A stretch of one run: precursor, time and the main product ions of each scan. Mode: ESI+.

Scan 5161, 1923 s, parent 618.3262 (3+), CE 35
861.337|1000; 607.194|776; 683.250|740; 574.552|738; 739.761|723; 797.183|378; 796.382|327; 862.143|229; 740.594|182; 858.607|160; 575.350|154; 456.410|154; 852.135|151; 674.313|142; 568.795|140; 633.522|119; 489.256|113; 588.878|111; 608.473|109; 787.642|107; 531.642|106; 472.278|98

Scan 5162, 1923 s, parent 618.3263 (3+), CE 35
861.306|1000; 739.705|591; 683.190|579; 607.220|468; 574.544|378; 796.549|284; 852.395|177; 797.168|149; 456.376|107; 568.681|104; 730.723|99; 674.134|98; 606.499|94; 858.470|92; 850.150|82; 709.907|78; 603.911|72; 609.808|66; 531.336|63; 244.144|63; 605.235|61; 633.615|61

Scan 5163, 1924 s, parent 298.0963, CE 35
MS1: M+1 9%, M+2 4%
135.980|1000; 136.969|377; 164.991|91; 163.903|48; 162.859|41

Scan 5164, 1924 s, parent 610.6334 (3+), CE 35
497.818|1000; 575.809|232; 491.856|154; 702.711|88; 746.798|87; 728.522|87; 664.899|74; 480.065|73; 462.880|72; 492.543|63; 629.652|58; 566.565|57; 595.956|52; 581.766|48; 486.664|47; 555.271|46; 724.881|45; 862.997|44; 694.388|43; 598.875|42

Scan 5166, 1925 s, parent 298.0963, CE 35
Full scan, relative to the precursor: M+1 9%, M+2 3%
135.949|1000; 162.900|111; 144.982|42

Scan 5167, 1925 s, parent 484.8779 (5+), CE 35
577.504|1000; 581.580|599; 536.324|460; 540.668|253; 1986.812|158; 1999.353|151; 676.278|132; 570.564|120; 736.769|110; 736.156|87; 462.251|83; 681.989|74; 456.733|70; 573.370|69; 1972.926|68; 677.176|57; 1969.525|57; 667.535|42; 507.799|42; 469.848|40

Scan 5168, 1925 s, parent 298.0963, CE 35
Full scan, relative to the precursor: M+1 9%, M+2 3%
135.941|1000; 136.985|327; 164.945|67; 163.977|45

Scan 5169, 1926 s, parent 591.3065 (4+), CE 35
1987.970|1000; 744.474|791; 738.410|497; 1955.596|390; 578.175|342; 732.059|224; 1958.764|214; 743.646|200; 1901.877|195; 573.420|189; 582.518|174; 1948.363|166; 734.380|166; 1976.779|160; 579.222|145; 720.367|136; 728.782|135; 558.164|126; 537.654|117; 690.300|113; 551.175|111; 672.177|105

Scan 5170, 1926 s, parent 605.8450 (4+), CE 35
769.484|1000; 1993.708|422; 577.526|251; 1992.538|147; 763.434|88; 594.366|76; 596.766|67; 676.480|62; 1990.028|57; 587.314|55; 1930.598|55; 1976.813|49; 1970.272|49; 593.649|48; 760.251|47; 581.517|44; 536.320|41

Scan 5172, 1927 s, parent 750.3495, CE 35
732.299|1000; 696.360|634; 666.165|124; 678.275|107; 736.374|96; 737.326|90; 695.720|90; 734.570|70; 563.179|60; 739.704|60; 727.915|50; 733.535|49; 738.219|46; 599.452|43

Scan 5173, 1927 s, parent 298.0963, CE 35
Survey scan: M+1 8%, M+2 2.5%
135.989|1000; 137.020|259; 165.010|72

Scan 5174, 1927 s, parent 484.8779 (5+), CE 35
577.568|1000; 536.407|515; 581.520|489; 736.645|204; 540.683|196; 570.674|151; 676.193|151; 469.889|119; 682.177|114; 508.495|68; 465.692|53

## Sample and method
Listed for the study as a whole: food metagenome, blank sample
Instrument: LTQ-FT (Thermo Fisher Scientific)
Run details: organism: food metagenome; food: Bread
Project: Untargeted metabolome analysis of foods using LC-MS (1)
